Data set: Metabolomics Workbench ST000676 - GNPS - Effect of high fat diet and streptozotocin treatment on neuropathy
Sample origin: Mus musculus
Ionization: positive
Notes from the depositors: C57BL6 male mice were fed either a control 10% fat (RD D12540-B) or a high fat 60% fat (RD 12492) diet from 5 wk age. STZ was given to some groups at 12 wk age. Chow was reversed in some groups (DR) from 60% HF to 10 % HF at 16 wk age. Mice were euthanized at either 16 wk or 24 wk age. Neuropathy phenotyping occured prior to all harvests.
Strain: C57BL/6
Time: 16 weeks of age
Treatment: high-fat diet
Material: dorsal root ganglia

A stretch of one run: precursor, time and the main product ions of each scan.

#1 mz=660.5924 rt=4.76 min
270.3150 (999) | 660.5933 (200)

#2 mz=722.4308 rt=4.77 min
101.1097 (14) | 102.1279 (142) | 291.2261 (9) | 621.3158 (181) | 691.2875 (9) | 705.4749 (21) | 722.4257 (999)

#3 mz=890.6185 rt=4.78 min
270.3147 (781) | 890.6174 (999)

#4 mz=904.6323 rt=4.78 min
284.3312 (282) | 565.2665 (11) | 621.3101 (103) | 626.4662 (14) | 887.6729 (40) | 904.6439 (999)

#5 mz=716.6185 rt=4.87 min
149.0225 (138) | 279.1603 (46) | 284.3319 (42) | 298.3521 (92) | 326.3407 (999) | 326.3760 (475) | 383.2434 (107) | 391.2873 (623) | 467.3752 (41) | 518.4979 (91) | 601.5295 (165)

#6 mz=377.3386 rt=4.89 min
98.9776 (9) | 121.0326 (8) | 149.0237 (31) | 160.9893 (8) | 217.0529 (45) | 235.0621 (21) | 256.9636 (186) | 261.0421 (54) | 295.1909 (12) | 316.9018 (12) | 316.9829 (12) | 317.0262 (15) | 317.0338 (9) | 342.3170 (38) | 360.3086 (31) | 360.3322 (16) | 360.3684 (20) | 377.3394 (999)

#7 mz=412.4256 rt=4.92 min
59.0625 (184) | 165.1607 (63) | 282.3171 (59) | 284.2895 (146) | 301.1391 (61) | 324.3263 (97) | 326.3462 (51) | 338.3735 (999) | 354.3719 (445) | 367.3677 (54) | 371.1771 (41) | 377.3345 (82) | 394.3609 (116) | 394.4007 (98) | 394.4278 (114) | 394.4759 (56) | 395.3201 (98) | 395.3914 (535)

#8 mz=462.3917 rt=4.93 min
254.2861 (294) | 296.2932 (82) | 421.3336 (36) | 444.3870 (649) | 445.2936 (29) | 445.4005 (34) | 462.3960 (999)

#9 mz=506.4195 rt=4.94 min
88.1127 (239) | 320.1398 (42) | 321.1555 (57) | 376.2151 (159) | 377.2098 (263) | 432.2699 (89) | 433.2751 (290) | 488.3479 (57) | 489.3436 (999) | 506.4203 (500)

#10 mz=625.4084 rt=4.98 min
105.0704 (999) | 139.1231 (821)

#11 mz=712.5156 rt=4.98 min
88.1149 (149) | 322.3534 (33) | 549.3466 (9) | 712.5118 (999)

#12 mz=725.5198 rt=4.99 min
101.1052 (150) | 184.0660 (50) | 301.1396 (54) | 335.1286 (999) | 335.2486 (136) | 413.2619 (542) | 413.2770 (189) | 447.3747 (118) | 664.8393 (144)

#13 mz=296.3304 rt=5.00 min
149.0235 (999) | 205.0857 (147) | 279.1593 (166) | 296.3315 (324)

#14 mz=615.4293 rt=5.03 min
87.0544 (147) | 129.0975 (203) | 337.1125 (389) | 337.3479 (133) | 342.2027 (67) | 580.5337 (131) | 615.4214 (999)

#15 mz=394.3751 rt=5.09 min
110.0607 (91) | 116.1438 (16) | 122.0233 (25) | 149.0268 (111) | 150.0279 (136) | 151.0292 (172) | 152.0318 (109) | 169.0376 (30) | 195.1230 (42) | 282.1664 (19) | 311.1610 (40) | 324.3648 (53) | 376.3606 (364) | 377.2239 (29) | 377.2595 (110) | 394.3715 (999)

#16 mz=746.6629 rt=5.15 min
356.3858 (999) | 746.6631 (53)

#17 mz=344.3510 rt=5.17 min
98.9839 (75) | 152.0614 (49) | 174.9940 (66) | 228.0917 (43) | 250.9931 (64) | 282.3148 (131) | 284.3313 (57) | 302.1451 (39) | 327.0094 (91) | 327.0766 (826) | 327.3470 (109) | 344.3534 (999)

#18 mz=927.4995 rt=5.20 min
286.9967 (41) | 649.5253 (152) | 650.5250 (840) | 910.5549 (239) | 927.4995 (999)

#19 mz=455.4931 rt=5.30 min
88.1121 (179) | 284.2935 (86) | 312.3634 (49) | 368.3875 (999) | 397.3024 (55) | 413.2707 (141) | 414.2646 (690) | 438.4271 (48) | 455.4944 (217)

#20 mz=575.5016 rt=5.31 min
83.0849 (8) | 149.0231 (99) | 150.0278 (64) | 205.0828 (61) | 206.0875 (36) | 279.1575 (152) | 279.1820 (24) | 280.1620 (155) | 296.3333 (15) | 297.1927 (20) | 297.3348 (45) | 312.3555 (20) | 313.3679 (15) | 367.1943 (11) | 575.5043 (999)

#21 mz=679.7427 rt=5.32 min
312.3615 (82) | 340.3572 (999) | 368.3882 (81)

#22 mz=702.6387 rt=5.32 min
184.0720 (146) | 312.3620 (999) | 702.6306 (213)

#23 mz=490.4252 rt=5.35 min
100.1161 (105) | 165.0891 (654) | 205.1259 (36) | 361.1924 (129) | 417.2548 (51) | 429.3593 (122) | 429.3801 (129) | 463.4998 (108) | 473.2726 (27) | 473.3208 (351) | 490.4190 (999)

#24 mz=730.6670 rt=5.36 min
149.0217 (103) | 184.0748 (50) | 284.3259 (45) | 312.3629 (793) | 340.3949 (999) | 391.2862 (268) | 730.6766 (595)

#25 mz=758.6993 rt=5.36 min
312.3619 (999) | 573.4908 (41) | 758.7047 (373)

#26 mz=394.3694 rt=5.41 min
57.0740 (26) | 110.0651 (36) | 149.0208 (125) | 150.0284 (176) | 151.0320 (82) | 152.0298 (102) | 169.0459 (29) | 282.1610 (76) | 282.3055 (154) | 282.3220 (92) | 312.3246 (60) | 324.3647 (41) | 338.3232 (56) | 359.2642 (29) | 376.3472 (145) | 377.2505 (29) | 377.2848 (88) | 394.3679 (999)

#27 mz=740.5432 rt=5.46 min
88.1080 (11) | 88.1144 (55) | 312.3588 (51) | 313.2725 (17) | 326.3811 (52) | 350.3455 (18) | 350.3838 (9) | 557.5095 (11) | 597.4836 (68) | 597.4980 (106) | 599.5004 (35) | 680.5086 (13) | 681.4662 (38) | 681.5104 (13) | 723.5027 (39) | 740.5524 (999)

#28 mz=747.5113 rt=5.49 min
184.0720 (92) | 301.1394 (466) | 312.3561 (46) | 354.3579 (99) | 469.3284 (999) | 469.3826 (43) | 575.5004 (360) | 689.5517 (138) | 689.5721 (109) | 689.5882 (78)

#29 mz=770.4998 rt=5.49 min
194.9984 (28) | 380.4189 (79) | 413.2499 (83) | 413.2708 (103) | 417.3849 (125) | 497.3366 (136) | 653.4729 (52) | 712.5570 (54) | 770.5029 (999)

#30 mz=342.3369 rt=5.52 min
58.0667 (71) | 282.3155 (570) | 301.1415 (999) | 342.3416 (885)

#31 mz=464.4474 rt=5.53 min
57.0710 (42) | 74.0992 (114) | 111.0904 (62) | 141.1628 (80) | 149.0208 (201) | 264.2675 (109) | 289.1783 (64) | 307.1813 (48) | 429.3659 (218) | 447.3473 (999)

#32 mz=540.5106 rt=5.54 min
59.0613 (72) | 59.0735 (49) | 88.1160 (175) | 186.9997 (32) | 191.1039 (72) | 253.1240 (74) | 326.3726 (63) | 326.3879 (63) | 370.3423 (67) | 505.4634 (79) | 523.3271 (267) | 523.3986 (133) | 523.4747 (40) | 540.5169 (999)

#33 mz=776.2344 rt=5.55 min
223.0584 (21) | 267.0036 (22) | 281.0479 (183) | 341.0107 (93) | 355.0695 (215) | 371.1017 (334) | 429.0909 (40) | 429.1106 (55) | 445.1129 (130) | 445.1371 (17) | 503.1127 (71) | 571.4885 (20) | 591.5215 (20) | 593.4528 (90) | 717.4509 (161) | 741.1901 (127) | 741.2220 (30) | 776.2366 (999)

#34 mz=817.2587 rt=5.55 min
59.0601 (199) | 730.5395 (100) | 786.5333 (52) | 817.2536 (999)

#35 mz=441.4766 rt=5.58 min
88.1133 (999) | 102.1267 (51) | 340.3567 (126) | 354.3691 (231) | 441.4799 (893)

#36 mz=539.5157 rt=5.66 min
59.0625 (392) | 71.0643 (22) | 88.1153 (144) | 189.0941 (35) | 206.1107 (61) | 298.3435 (33) | 298.3600 (59) | 299.3415 (67) | 481.2423 (28) | 481.4467 (99) | 498.2858 (48) | 504.4803 (43) | 505.3969 (43) | 522.4164 (44) | 522.4436 (44) | 539.5206 (999)

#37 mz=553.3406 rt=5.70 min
313.1805 (124) | 497.2803 (999) | 535.5089 (65) | 553.3414 (309)

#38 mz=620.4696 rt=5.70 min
88.1116 (33) | 298.3502 (74) | 298.3619 (12) | 525.1989 (131) | 525.2393 (16) | 564.3883 (136) | 620.4787 (999)

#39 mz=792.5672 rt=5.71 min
184.0717 (948) | 208.0027 (72) | 298.3376 (48) | 298.3519 (243) | 337.2711 (209) | 339.2910 (999) | 341.3093 (131) | 603.5686 (88) | 607.5496 (106) | 649.5163 (55) | 651.5503 (55) | 733.4424 (77) | 734.5438 (77) | 739.5079 (58) | 757.5239 (88) | 757.5348 (59) | 775.5123 (179) | 775.5577 (423)

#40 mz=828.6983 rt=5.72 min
298.3467 (999) | 828.7029 (742)

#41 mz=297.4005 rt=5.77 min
149.0226 (999) | 150.0271 (876) | 205.0867 (85) | 206.0880 (107) | 280.1616 (293)

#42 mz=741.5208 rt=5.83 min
162.9534 (15) | 503.2868 (14) | 551.5140 (50) | 552.5105 (141) | 558.4441 (27) | 558.4658 (13) | 598.4989 (37) | 599.4907 (20) | 599.5180 (13) | 600.4914 (72) | 626.5583 (13) | 682.4280 (42) | 682.4558 (132) | 703.5810 (20) | 724.5067 (34) | 724.5453 (9) | 739.1447 (12) | 741.5267 (999)

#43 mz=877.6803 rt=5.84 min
184.0748 (137) | 703.5722 (645) | 762.6219 (48) | 780.6365 (34) | 860.6030 (48) | 877.6892 (999)

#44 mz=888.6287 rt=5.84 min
184.0742 (66) | 341.3057 (53) | 342.3087 (43) | 627.5316 (162) | 628.5367 (999) | 703.5604 (107) | 830.5660 (976)

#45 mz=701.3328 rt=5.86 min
184.0752 (274) | 299.3469 (43) | 575.4715 (177) | 575.5026 (999)

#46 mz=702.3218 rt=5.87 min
184.0719 (999) | 280.2645 (83) | 282.2773 (276) | 298.3489 (128) | 308.3046 (253) | 312.3622 (320) | 429.0825 (77) | 575.4916 (59) | 575.5206 (148) | 576.4814 (89) | 576.5045 (563) | 685.5466 (431)

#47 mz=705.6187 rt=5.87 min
184.0727 (999) | 185.0755 (358) | 186.0766 (159) | 687.5708 (58)

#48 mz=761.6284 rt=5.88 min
184.0720 (207) | 703.5706 (999)

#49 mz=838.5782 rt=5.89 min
651.5339 (69) | 652.5336 (128) | 653.5428 (999) | 697.5173 (564) | 780.5493 (50)

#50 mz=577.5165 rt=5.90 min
265.2517 (9) | 298.3464 (201) | 299.3495 (224) | 577.5188 (999)

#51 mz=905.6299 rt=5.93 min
627.5325 (196) | 628.5361 (999) | 888.5657 (196)

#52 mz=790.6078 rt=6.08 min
184.0729 (123) | 604.5365 (59) | 605.5391 (322) | 649.5146 (44) | 732.5509 (999)

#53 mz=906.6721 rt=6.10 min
629.5497 (999) | 889.5769 (175)

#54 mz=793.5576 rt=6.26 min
184.0738 (999) | 185.0719 (136) | 608.5698 (315) | 621.4885 (210) | 623.4976 (273) | 624.4894 (181) | 624.5208 (312) | 650.5399 (129) | 651.5273 (190) | 652.5236 (672) | 735.5575 (152) | 746.5053 (119) | 758.5695 (232) | 780.5349 (241) | 780.5693 (173) | 781.5482 (208) | 781.5805 (129) | 782.5764 (870)

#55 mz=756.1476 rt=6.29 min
184.0575 (160) | 184.0762 (801) | 264.2675 (64) | 612.5547 (390) | 615.5189 (293) | 738.6306 (999)

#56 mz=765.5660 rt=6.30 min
579.5305 (66) | 580.5368 (372) | 623.5019 (96) | 624.5049 (999)

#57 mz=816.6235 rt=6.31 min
184.0727 (109) | 631.5570 (74) | 758.5686 (999) | 816.6145 (357)

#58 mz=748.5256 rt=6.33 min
184.0735 (39) | 185.0772 (12) | 203.1792 (10) | 361.2740 (216) | 388.2605 (161) | 484.2868 (25) | 563.5474 (12) | 607.5084 (114) | 730.5180 (10) | 748.5338 (999)

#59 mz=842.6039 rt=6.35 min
184.0736 (103) | 655.5579 (59) | 656.5695 (125) | 657.5741 (750) | 700.5336 (65) | 701.5358 (510) | 784.5833 (999)

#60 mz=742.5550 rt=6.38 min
314.2778 (52) | 599.5034 (82) | 600.5042 (164) | 601.5103 (999) | 627.5429 (40)

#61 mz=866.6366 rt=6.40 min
184.0724 (77) | 681.5823 (450) | 725.5515 (44) | 808.5861 (999)

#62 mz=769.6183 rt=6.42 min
579.5358 (118) | 580.5388 (999) | 628.5280 (125) | 752.5493 (121)

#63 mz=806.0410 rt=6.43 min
184.0720 (806) | 185.0710 (57) | 340.3896 (128) | 605.5620 (182) | 606.5222 (95) | 606.5544 (859) | 622.4918 (141) | 623.4967 (158) | 623.5417 (88) | 746.5970 (77) | 747.4839 (116) | 747.5730 (999)

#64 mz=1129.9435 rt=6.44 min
340.3921 (230) | 605.5507 (250) | 649.5103 (15) | 790.5560 (260) | 790.6330 (29) | 1129.9442 (999)

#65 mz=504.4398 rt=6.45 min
181.1267 (39) | 282.3150 (714) | 324.3221 (104) | 341.3846 (46) | 504.4427 (999)

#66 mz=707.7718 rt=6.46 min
184.0726 (47) | 340.3934 (999) | 707.7758 (130)

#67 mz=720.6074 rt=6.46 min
184.0726 (402) | 185.0752 (65) | 285.2413 (395) | 313.2720 (493) | 523.4694 (999) | 541.4828 (255)

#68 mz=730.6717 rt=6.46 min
340.3927 (999) | 730.6714 (226)

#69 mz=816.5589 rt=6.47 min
184.0727 (41) | 631.5648 (331) | 675.5338 (699) | 758.5712 (60) | 816.5637 (999)

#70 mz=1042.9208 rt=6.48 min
184.0718 (54) | 340.3934 (999) | 731.6362 (108) | 1042.9186 (456)

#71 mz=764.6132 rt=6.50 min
579.5337 (999) | 623.5027 (183)

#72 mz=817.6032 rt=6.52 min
184.0724 (148) | 631.5650 (87) | 632.5689 (835) | 675.5364 (69) | 676.5389 (999) | 759.5714 (106)

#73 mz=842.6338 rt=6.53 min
184.0735 (97) | 657.5735 (468) | 701.5500 (87) | 784.5846 (999)

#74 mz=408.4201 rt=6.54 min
71.0883 (11) | 149.0222 (160) | 167.0317 (20) | 279.1573 (19) | 391.2816 (105) | 408.4199 (999)
